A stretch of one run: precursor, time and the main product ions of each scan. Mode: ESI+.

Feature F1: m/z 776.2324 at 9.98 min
m/e: 73.048 149.046 223.064 224.065 225.045 267.001 281.053 282.051 285.011 286.011 297.083 299.064 300.062 301.063 341.021 355.071 356.072 357.073 359.030 360.031 361.026 371.100 372.102 415.041 429.089 430.089 445.121 446.122
Intensity: 76 75 254 48 92 55 172 51 167 51 114 274 69 57 163 999 360 156 253 86 82 279 114 58 227 85 96 48

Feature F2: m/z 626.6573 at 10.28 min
m/e: 190.902 274.933 289.943 290.931 331.955 355.074 393.970 394.974 416.975 455.990 456.986 475.992 477.004 477.996 478.992 479.986 540.008 541.013 542.011 559.017 622.029 623.033 624.035 625.040
Intensity: 39 23 32 35 28 41 21 29 28 29 27 22 46 38 54 26 35 124 69 41 57 999 746 96

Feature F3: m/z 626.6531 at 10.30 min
m/e: 190.904 204.976 247.935 269.940 290.934 299.064 331.957 355.071 393.971 394.977 413.983 414.980 415.966 456.993 458.003 476.995 477.992 478.990 479.993 540.006 541.006 542.009 559.019 622.037 623.031 624.034 625.037
Intensity: 29 20 20 20 31 21 22 33 20 30 23 32 24 27 23 33 32 60 36 27 126 41 49 61 999 734 101

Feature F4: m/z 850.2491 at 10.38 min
m/e: 73.047 190.905 223.064 224.064 225.047 267.001 281.053 285.011 297.083 299.064 300.064 341.019 343.024 355.071 356.071 357.073 359.026 360.030 371.103 372.098 373.096 374.094 415.038 429.086 430.086 431.092 445.116 446.123
Intensity: 54 70 142 50 94 55 156 123 104 263 59 87 60 999 416 167 200 92 443 192 100 51 49 201 150 57 103 99

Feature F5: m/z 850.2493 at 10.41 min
m/e: 149.046 223.064 225.045 267.000 281.052 285.010 286.011 297.082 299.063 300.065 341.020 342.021 355.071 356.071 357.069 358.069 359.030 360.031 361.029 371.101 372.102 373.096 415.037 429.090 430.092 431.086 445.120 446.120
Intensity: 60 207 61 79 115 137 50 69 260 67 119 55 999 348 215 51 297 85 59 364 136 88 49 292 95 57 139 44

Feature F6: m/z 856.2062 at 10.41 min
m/e: 73.050 223.066 225.062 281.054 283.052 285.011 299.061 301.061 342.017 343.017 355.069 356.073 357.068 358.069 359.027 359.062 360.029 361.034 371.104 372.104 373.099 374.098 375.086 429.093 430.084 431.093 447.121 856.206
Intensity: 73 97 85 84 74 77 165 98 72 47 308 302 417 140 91 45 48 123 103 123 146 52 45 75 48 130 47 999

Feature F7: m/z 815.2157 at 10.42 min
m/e: 73.047 147.064 149.046 167.055 221.086 222.082 225.043 239.095 240.096 267.003 281.052 282.054 285.011 299.063 300.065 341.018 344.976 355.070 356.069 357.072 359.030 361.027 373.080 400.985 415.033 416.041 418.995 429.099
Intensity: 71 53 235 167 182 55 198 404 82 79 239 103 194 528 168 66 83 999 368 153 225 75 68 68 122 113 58 52

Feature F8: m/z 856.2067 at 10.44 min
m/e: 73.048 190.907 223.063 225.063 268.006 282.054 285.009 286.007 299.063 301.067 342.017 355.068 356.066 357.068 358.064 359.030 360.039 361.028 362.029 371.104 373.099 429.091 430.087 431.089 432.086 446.119 448.121 856.207
Intensity: 62 80 113 106 88 59 80 79 115 78 66 321 131 273 85 172 78 128 79 82 112 59 72 135 111 67 80 999

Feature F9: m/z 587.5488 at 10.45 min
m/e: 199.099 331.951 393.973 455.995 475.993 558.016 559.024 585.478 586.044 587.547
Intensity: 55 55 57 68 50 347 75 73 97 999

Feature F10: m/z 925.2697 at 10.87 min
m/e: 223.065 224.065 225.048 267.002 281.051 285.011 297.083 299.061 300.065 301.061 341.020 355.070 356.072 357.069 358.069 359.030 360.031 361.028 371.102 372.102 373.097 429.090 430.091 431.088 445.120 446.119 447.117 922.008
Intensity: 135 55 64 54 128 117 88 245 121 61 163 999 363 185 75 313 128 60 502 222 105 309 132 85 193 85 54 73

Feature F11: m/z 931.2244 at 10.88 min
m/e: 223.065 225.062 287.007 299.064 300.068 301.064 342.008 343.015 355.069 356.072 357.069 358.072 359.030 359.072 361.026 362.028 371.102 372.109 373.098 374.104 429.088 430.078 430.113 431.085 432.089 448.119 929.222 931.223
Intensity: 66 48 67 76 50 144 53 104 344 271 492 186 90 75 110 68 150 98 180 170 97 69 59 192 142 96 999 805

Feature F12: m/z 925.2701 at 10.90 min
m/e: 149.044 223.064 225.046 239.095 267.001 281.052 285.012 297.085 299.064 300.063 341.020 343.017 355.072 356.071 357.069 358.073 359.030 360.032 361.027 371.102 372.101 373.095 429.089 430.090 431.086 445.120 446.116 922.016
Intensity: 55 181 69 52 68 149 189 102 262 80 126 59 999 290 177 59 337 116 38 350 120 136 329 138 103 134 53 98

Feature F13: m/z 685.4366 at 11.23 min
m/e: 190.899 685.436
Intensity: 13 999

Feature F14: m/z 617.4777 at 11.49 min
m/e: 181.086 245.939 331.948 393.970 395.969 413.977 415.978 455.991 457.990 475.995 477.991 540.006 558.017 559.517 560.519 561.526 615.584
Intensity: 25 27 35 70 28 51 37 83 23 84 102 362 106 999 314 51 72

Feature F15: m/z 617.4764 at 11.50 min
m/e: 80.947 158.964 185.952 267.946 269.938 289.943 290.929 291.941 331.953 333.948 352.943 353.957 373.969 393.973 411.972 413.978 414.956 415.971 455.992 457.982 475.997 477.991 540.006 558.017 559.517 560.522 561.529 615.573
Intensity: 21 40 28 26 41 24 27 56 72 25 44 37 22 111 22 78 21 90 95 43 109 219 542 175 999 338 59 60

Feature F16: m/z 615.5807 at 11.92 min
m/e: 158.964 615.580
Intensity: 20 999

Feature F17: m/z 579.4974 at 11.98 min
m/e: 184.884 216.921 576.415 579.496
Intensity: 49 86 53 999

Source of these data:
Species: Acinonyx jubatus
Acquired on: maXis
Sample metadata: material: feces; treatment: diet transition phase 2; method: C18 UHPLC, maXis Q-TOF, positive mode; extract: 50% methanol
Dataset: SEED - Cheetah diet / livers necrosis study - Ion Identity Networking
